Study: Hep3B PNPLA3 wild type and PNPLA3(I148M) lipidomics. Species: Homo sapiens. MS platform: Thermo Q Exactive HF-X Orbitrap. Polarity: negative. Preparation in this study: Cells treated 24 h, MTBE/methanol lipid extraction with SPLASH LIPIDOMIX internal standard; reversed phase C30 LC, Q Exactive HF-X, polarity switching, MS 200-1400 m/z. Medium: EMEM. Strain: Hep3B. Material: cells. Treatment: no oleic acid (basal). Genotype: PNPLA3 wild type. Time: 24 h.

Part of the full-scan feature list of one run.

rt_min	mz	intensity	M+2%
10.23	483.4416	9.9e4	-
10.25	1542.0545	2.6e5	52
10.25	214.3869	2.6e5	-
10.25	1492.0414	9.4e4	-
10.25	745.5486	9.2e4	-
10.25	708.5188	8.6e4	-
10.26	455.4106	1.1e5	-
10.26	551.4794	8.3e4	-
10.28	674.4768	3.6e5	-
10.28	869.5358	9.9e4	-
10.28	1569.0696	9.3e4	-
10.29	815.5069	2.5e5	-
10.29	768.6791	1.7e5	-
10.31	1526.0213	3.3e5	45
10.31	815.6515	2.5e5	-
10.31	762.8955	1.9e5	-
10.31	756.4113	1.8e5	-
10.31	214.1345	1.5e5	-
10.31	1195.7317	1.4e5	-
10.31	1511.0302	1.2e5	-
10.31	730.5808	1.1e5	-
10.31	757.4011	9.7e4	-
10.32	727.6453	2.0e5	-
10.32	892.4660	1.7e5	-
10.32	876.4962	1.2e5	-
10.32	684.5031	9.2e4	-
10.32	297.1622	8.3e4	-
10.32	694.4828	7.5e4	-
10.34	898.4824	2.8e5	-
10.34	1537.0467	1.9e5	60
10.34	743.5946	1.7e5	-
10.34	481.4624	1.0e5	-
10.34	1519.0500	8.4e4	-
10.34	741.5213	7.0e4	-
10.35	312.1719	5.8e4	-
10.37	508.4731	1.8e5	-
10.37	571.4694	1.6e5	-
10.37	712.6563	7.5e4	-
10.37	826.4939	5.0e4	-
10.38	214.3895	1.5e5	-
10.38	951.5219	1.5e5	-
10.38	846.5300	1.5e5	-
10.38	859.5842	1.3e5	-
10.38	911.5581	1.0e5	-
10.38	212.9104	7.2e4	-
10.40	760.5579	3.6e5	-
10.40	735.5815	1.7e5	-
10.40	1459.1529	1.2e5	-
10.40	236.1051	9.6e4	-
10.40	544.4501	9.5e4	-
10.40	861.6126	7.3e4	-
10.40	926.5924	7.2e4	-
10.40	768.2921	6.7e4	-
10.41	727.6013	1.7e5	-
10.41	714.5529	1.7e5	-
10.41	1094.6845	1.5e5	-
10.41	767.3036	1.5e5	-
10.41	779.8406	1.4e5	-
10.41	829.5479	1.0e5	-
10.41	1555.0884	9.6e4	-
10.41	1529.0792	9.2e4	-
10.41	780.8561	8.6e4	-
10.41	744.5961	8.3e4	-
10.41	329.0326	7.8e4	-
10.41	774.9339	7.8e4	-
10.41	221.1543	7.2e4	-
10.41	280.9831	6.8e4	-
10.41	743.6332	6.8e4	-
10.41	271.2279	6.3e4	-
10.43	909.5089	2.7e5	-
10.43	1548.0713	1.8e5	47
10.43	903.4918	1.6e5	-
10.43	397.3684	1.2e5	-
10.43	773.1231	1.2e5	-
10.43	796.5918	1.1e5	-
10.43	971.4783	1.1e5	-
10.43	780.4806	8.0e4	-
10.43	839.6127	7.9e4	-
10.43	795.5532	6.7e4	-
10.43	551.4813	6.6e4	-
10.43	220.8771	5.8e4	-
10.44	849.5636	3.2e5	-
10.44	699.6170	1.5e5	-
10.44	953.5376	1.5e5	-
10.44	299.9190	1.1e5	-
10.44	796.5140	1.1e5	-
10.44	823.6240	1.0e5	-
10.44	860.6115	8.1e4	-
10.46	226.9781	2.5e5	-
10.46	833.5192	2.3e5	-
10.46	773.9234	1.5e5	-
10.46	816.6062	1.2e5	-
10.46	271.0161	1.0e5	-
10.46	977.4966	9.3e4	-
10.46	484.9998	7.9e4	-
10.46	830.5942	7.2e4	-
10.46	207.0883	5.9e4	-
10.47	711.6532	3.0e5	-
10.47	843.5258	1.5e5	-
10.49	795.5886	1.8e5	-
